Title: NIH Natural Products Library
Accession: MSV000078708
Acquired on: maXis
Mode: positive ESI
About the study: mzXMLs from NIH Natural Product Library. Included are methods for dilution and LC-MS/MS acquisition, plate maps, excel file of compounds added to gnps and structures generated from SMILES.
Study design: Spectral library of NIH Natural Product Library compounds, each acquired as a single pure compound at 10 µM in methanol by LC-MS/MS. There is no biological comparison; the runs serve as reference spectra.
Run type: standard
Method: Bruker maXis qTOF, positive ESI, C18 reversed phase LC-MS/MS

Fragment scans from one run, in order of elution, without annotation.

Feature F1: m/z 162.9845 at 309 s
[107.049,100] [107.076,25] [108.054,31] [119.985,26] [122.889,14] [134.094,20] [145.033,26]

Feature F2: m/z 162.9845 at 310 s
[107.049,100] [107.119,3] [108.067,13] [119.050,10] [123.028,12] [146.087,14]

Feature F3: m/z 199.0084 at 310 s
[102.045,8] [103.056,11] [115.055,23] [121.148,4] [124.923,4] [126.045,8] [127.027,4] [127.054,15] [128.016,5] [128.062,52] [129.068,8] [131.050,19] [133.026,10] [134.032,5] [145.066,6] [150.078,5] [150.911,4] [151.054,8] [152.062,100] [153.068,31] [154.077,13] [155.066,10] [156.953,5] [159.048,7] [179.056,4] [181.068,4] [182.089,5] [184.104,5]

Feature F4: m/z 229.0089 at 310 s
[95.091,42] [97.991,44] [105.069,43] [107.047,41] [107.087,46] [110.004,45] [119.050,55] [119.113,44] [129.002,42] [129.073,100] [132.997,42] [147.044,40] [148.046,56] [155.088,39] [156.099,44] [156.995,41] [158.069,54] [159.042,51] [161.056,43] [167.098,46] [171.040,49] [172.061,41] [174.100,55] [175.036,55] [184.996,48] [187.037,41] [201.989,40] [218.993,39]

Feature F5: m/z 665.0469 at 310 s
[105.065,7] [110.857,7] [168.092,7] [169.004,5] [177.884,6] [182.963,7] [189.097,5] [190.097,11] [191.102,7] [216.071,7] [236.101,5] [254.165,5] [276.878,5] [281.995,6] [332.096,7] [338.144,6] [342.090,7] [343.228,6] [346.663,7] [348.179,5] [349.100,5] [349.276,6] [351.118,100] [351.257,5] [352.123,11] [353.114,26] [354.115,7] [557.039,6]

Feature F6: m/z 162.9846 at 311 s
[95.965,4] [95.998,5] [107.016,10] [107.050,100] [107.107,2] [108.051,17] [108.871,3] [119.049,7] [126.899,6] [132.053,6] [161.106,10]

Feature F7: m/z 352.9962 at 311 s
[135.115,21] [142.130,43] [143.141,52] [148.932,25] [149.039,54] [163.033,100] [172.082,31] [196.069,34] [209.026,51] [225.212,99] [238.010,32] [250.202,13] [297.019,19] [302.079,34] [327.117,5] [350.284,31]

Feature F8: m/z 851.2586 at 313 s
[163.037,15] [190.930,18] [206.994,10] [209.003,15] [247.123,12] [259.049,9] [267.100,11] [296.930,14] [311.094,10] [335.973,11] [337.141,19] [338.124,10] [369.879,9] [432.908,12] [463.083,10] [464.227,15] [464.926,12] [468.348,9] [475.174,15] [509.864,15] [526.659,12] [535.810,10] [537.391,100] [538.392,53] [539.381,10] [539.433,8] [685.842,10] [777.034,9]

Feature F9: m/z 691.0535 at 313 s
[130.997,23] [148.027,26] [163.078,21] [185.015,18] [202.092,18] [224.016,17] [225.016,59] [225.773,15] [243.023,19] [244.013,21] [293.073,18] [316.902,16] [377.133,80] [378.137,22] [379.111,100] [379.232,21] [380.125,19] [381.125,16] [397.278,16] [421.150,16] [445.945,15] [467.255,18] [577.013,21] [605.046,17] [606.643,19] [623.419,21] [668.884,17] [689.349,21]

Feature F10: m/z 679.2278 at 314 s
[217.055,73] [279.927,78] [300.145,45] [326.897,65] [332.241,76] [337.133,100] [351.205,67] [358.886,60] [362.207,55] [365.004,65] [365.092,51] [365.145,56] [416.016,58] [437.197,55] [446.775,85] [453.204,80] [464.974,51] [503.784,73] [520.103,51] [537.803,65] [542.123,67] [553.007,64] [557.406,95] [563.087,58] [566.317,62] [571.001,62] [573.144,73] [641.141,73]

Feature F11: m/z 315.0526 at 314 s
[95.082,16] [115.075,25] [131.057,21] [137.026,17] [143.084,24] [152.065,10] [156.203,29] [159.044,51] [171.058,22] [187.040,100] [187.078,13] [188.043,17] [191.030,21] [195.079,21] [198.069,22] [199.074,14] [207.931,14] [213.039,22] [215.002,15] [217.087,25] [223.069,6] [224.069,15] [234.993,24] [241.088,25] [255.099,18] [259.104,28] [261.110,16] [268.256,15]

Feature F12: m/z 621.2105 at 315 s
[197.009,45] [227.136,52] [236.732,52] [245.905,39] [250.161,56] [308.125,65] [333.025,69] [333.203,46] [335.044,65] [337.142,42] [360.834,49] [413.175,55] [423.154,49] [455.249,45] [458.184,56] [459.181,63] [528.049,59] [537.116,38] [538.136,80] [539.106,37] [556.109,51] [565.134,46] [573.139,100] [573.177,58] [579.364,68] [616.843,65] [619.415,46] [619.491,41]
